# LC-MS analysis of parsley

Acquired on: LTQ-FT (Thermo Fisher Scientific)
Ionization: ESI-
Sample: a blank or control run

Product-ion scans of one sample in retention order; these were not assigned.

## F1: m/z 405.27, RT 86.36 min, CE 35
short (<5%): 388.16, 345.51, 389.61, 209.02, 311.05, 255.27, 388.80, 405.24, 268.11
medium (5-25%): 361.27
tall (>25%): 387.35, 359.27, 341.39

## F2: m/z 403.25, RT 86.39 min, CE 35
short (<5%): 361.27, 321.11, 170.69, 328.68, 173.07, 299.38, 261.34, 266.69, 223.14, 186.97
medium (5-25%): 343.49, 356.64, 335.10, 158.98, 359.33, 303.21
tall (>25%): 385.34, 357.30, 339.37, 387.50

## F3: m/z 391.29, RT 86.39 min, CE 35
short (<5%): 375.39, 299.44, 376.26, 331.04, 317.05
medium (5-25%): 327.34, 374.26, 337.19
tall (>25%): 345.33, 373.34

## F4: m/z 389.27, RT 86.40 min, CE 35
short (<5%): 357.33, 213.33, 344.95
medium (5-25%): 372.33, 373.37, 343.25
tall (>25%): 371.34

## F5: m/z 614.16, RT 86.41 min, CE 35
short (<5%): 530.87, 343.19
medium (5-25%): 576.47, 559.57, 578.55, 529.45, 567.34, 577.94, 570.30, 287.03, 521.42, 553.12, 281.98, 494.22, 518.18, 527.09, 579.35, 527.99, 539.37, 554.64, 549.62, 588.61, 563.96, 517.30, 611.84
tall (>25%): 595.80, 597.50, 596.71, 482.18, 568.26, 546.50, 544.99, 499.18

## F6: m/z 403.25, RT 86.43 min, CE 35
short (<5%): 152.87, 341.58, 360.95, 371.22, 344.93, 359.69, 244.91, 368.31, 308.51, 357.77, 335.19
medium (5-25%): 367.27, 375.24, 385.92, 331.42, 319.09, 149.09
tall (>25%): 357.11, 385.21, 339.29, 387.37

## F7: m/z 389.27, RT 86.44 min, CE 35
short (<5%): 353.40, 213.33, 369.21
medium (5-25%): 372.35, 373.39, 343.23
tall (>25%): 371.35

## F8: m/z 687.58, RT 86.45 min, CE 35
short (<5%): 339.22, 625.57, 492.37, 559.54, 608.24
medium (5-25%): 641.11, 669.19, 651.69, 560.51, 619.58, 643.57, 647.37, 671.42, 277.26, 669.92, 343.28
tall (>25%): 641.78

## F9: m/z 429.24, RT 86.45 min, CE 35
medium (5-25%): 323.20, 421.30, 409.45, 357.67, 393.35, 158.82, 384.92, 369.51, 258.88, 263.17, 376.11, 320.78, 397.48, 179.08, 385.61, 410.35, 327.29, 349.15, 160.85, 248.53, 135.06, 402.25, 193.04, 197.23, 247.34, 375.11, 338.23, 275.18, 368.71
tall (>25%): 339.29, 413.08, 411.47, 343.14, 386.71, 355.25, 340.97

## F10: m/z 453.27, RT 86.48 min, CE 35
medium (5-25%): 435.03
tall (>25%): 407.37

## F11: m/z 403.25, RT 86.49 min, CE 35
short (<5%): 359.42, 264.97, 313.26, 311.35, 205.14, 149.22, 251.27, 357.90, 295.35, 365.38, 374.68, 383.39, 386.11
medium (5-25%): 213.21, 367.51, 321.25, 366.91
tall (>25%): 357.23, 339.28, 385.17, 387.59

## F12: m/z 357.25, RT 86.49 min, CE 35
short (<5%): 271.25, 323.32, 315.30, 313.30, 257.20, 186.99, 171.05, 185.12, 340.02, 297.30, 312.54, 217.17, 321.38, 215.31
medium (5-25%): 341.40, 285.28, 229.22, 243.21, 299.26
tall (>25%): 339.28

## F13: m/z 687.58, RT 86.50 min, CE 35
short (<5%): 529.38, 619.34, 687.81, 559.13, 643.62, 597.41, 389.24, 659.15, 614.13, 642.72
medium (5-25%): 669.79, 670.45, 668.95, 432.98, 455.59
tall (>25%): 641.72

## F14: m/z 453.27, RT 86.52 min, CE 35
medium (5-25%): 435.07
tall (>25%): 407.36

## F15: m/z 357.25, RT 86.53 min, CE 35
short (<5%): 321.27, 243.20, 311.15, 229.14, 285.39, 297.28, 273.30, 271.29, 187.05, 201.06, 257.14, 313.24, 173.17, 198.97, 259.27
medium (5-25%): 341.26, 323.31, 215.13
tall (>25%): 339.31

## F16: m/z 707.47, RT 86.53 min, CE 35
short (<5%): 353.14, 509.72, 282.42, 343.07, 673.03, 543.38, 647.49
medium (5-25%): 688.89, 545.50, 445.19, 661.06, 690.07, 643.10, 627.30, 546.56, 427.55, 662.79, 447.53
tall (>25%): 279.25, 277.31

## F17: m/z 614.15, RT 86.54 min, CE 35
medium (5-25%): 577.47, 568.36, 285.21, 605.41, 441.08, 357.35, 468.17, 578.38, 460.15, 572.03, 390.67, 315.15, 330.44, 520.14
tall (>25%): 595.65, 567.71, 565.91, 596.35, 613.96, 597.30, 569.49, 354.82, 327.44, 333.26, 570.31, 594.21, 439.65, 560.47, 505.55, 317.32, 288.24, 554.40, 531.05, 546.29, 564.46, 416.33

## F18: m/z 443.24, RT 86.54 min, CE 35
short (<5%): 422.77, 357.26, 371.76, 391.44, 293.27, 145.04, 367.42, 229.19, 279.19, 142.99, 236.89, 131.15, 298.17, 349.48, 291.39, 385.06, 405.20
medium (5-25%): 381.19, 424.53, 355.27, 277.35, 397.55, 375.18, 301.27, 335.41, 259.23, 327.24, 407.44, 396.57, 370.77, 285.29
tall (>25%): 387.36, 389.54, 425.46, 353.34, 399.52

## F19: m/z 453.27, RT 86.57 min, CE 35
medium (5-25%): 435.10
tall (>25%): 407.36

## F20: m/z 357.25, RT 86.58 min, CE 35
short (<5%): 185.11, 243.08, 315.40, 229.14, 321.26, 311.11, 299.28, 297.51, 215.19, 257.32, 199.27, 269.22, 201.22
medium (5-25%): 341.30, 323.41, 271.33, 285.31, 187.14, 313.16
tall (>25%): 339.32

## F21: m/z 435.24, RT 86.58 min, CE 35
short (<5%): 142.92, 418.27
medium (5-25%): 399.46, 350.07, 381.40, 345.57, 403.63, 319.12, 327.26, 279.49, 305.14, 371.34, 391.37, 373.54, 343.35, 209.21, 390.56, 367.26, 222.21, 413.98, 227.42, 347.09, 257.15, 295.15, 355.53, 392.02, 372.39, 408.19, 352.90, 359.18, 317.35, 387.15
tall (>25%): 417.19, 434.87, 426.95, 389.22

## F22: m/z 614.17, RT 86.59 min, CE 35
short (<5%): 326.46, 551.66, 516.24
medium (5-25%): 478.30, 374.03, 522.74, 607.87, 574.25, 556.36, 586.54, 430.02, 571.02, 560.67, 388.08, 575.64, 358.69, 379.35, 597.59, 611.20, 579.86, 451.54
tall (>25%): 567.62, 595.71, 570.10, 596.72, 527.31, 542.40

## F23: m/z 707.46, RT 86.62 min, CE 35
short (<5%): 642.91, 528.59, 373.09, 480.90, 483.48, 285.21, 545.22, 413.30, 639.29, 450.85, 609.28, 444.89
medium (5-25%): 703.38, 496.67, 663.52, 707.77, 641.05, 626.18, 484.86, 689.06, 635.44, 638.02, 672.08, 667.60, 669.40, 546.46, 664.18, 447.27, 555.28, 614.95, 519.65, 679.99
tall (>25%): 279.36, 277.35, 697.62, 661.45

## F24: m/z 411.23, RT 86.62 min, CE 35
short (<5%): 375.35, 281.43, 273.18, 309.35, 156.81, 368.88, 353.40, 187.97, 405.32, 406.92, 313.38, 258.24, 311.39, 267.18
medium (5-25%): 321.33, 227.11, 337.13, 349.29, 394.58, 323.27, 243.69, 410.85, 215.09, 201.30, 365.53
tall (>25%): 339.34, 367.36, 392.70, 393.58, 357.44, 395.33

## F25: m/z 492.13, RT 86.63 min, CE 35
short (<5%): 448.15, 449.64
medium (5-25%): 445.46, 474.88, 473.63
tall (>25%): 456.27, 454.26, 455.42

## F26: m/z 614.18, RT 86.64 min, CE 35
medium (5-25%): 300.50, 509.63, 257.26, 594.57, 507.61, 592.27, 408.78, 584.26, 360.08, 568.34, 598.54, 460.60, 606.17
tall (>25%): 570.25, 578.18, 596.45, 595.44, 549.22, 589.05, 476.47, 613.99, 383.40, 607.17, 250.09, 553.61, 567.37

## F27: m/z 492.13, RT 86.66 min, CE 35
short (<5%): 475.94, 474.24, 447.47
medium (5-25%): 473.26, 445.53
tall (>25%): 456.38, 454.30, 455.37

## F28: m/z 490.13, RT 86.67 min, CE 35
short (<5%): 471.36, 473.00, 452.08, 446.16
medium (5-25%): 443.48
tall (>25%): 454.29

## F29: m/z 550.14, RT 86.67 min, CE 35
short (<5%): 549.88, 280.09, 380.26, 535.44, 200.84, 512.63, 512.02, 391.30
medium (5-25%): 201.82, 532.85, 494.30, 506.21, 449.21, 488.06, 519.16, 297.44, 503.84
tall (>25%): 454.32, 514.22, 219.92, 532.11

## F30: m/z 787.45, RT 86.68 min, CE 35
short (<5%): 413.06, 441.44, 532.44, 459.70, 772.47, 534.01, 735.44, 727.40, 750.32, 745.19, 535.88
medium (5-25%): 746.71, 749.50, 768.77, 748.77, 769.43, 454.39, 629.04, 714.33, 779.41, 455.12, 787.05, 757.60, 741.16, 719.43, 739.23, 723.97
tall (>25%): 456.28, 457.25, 751.46
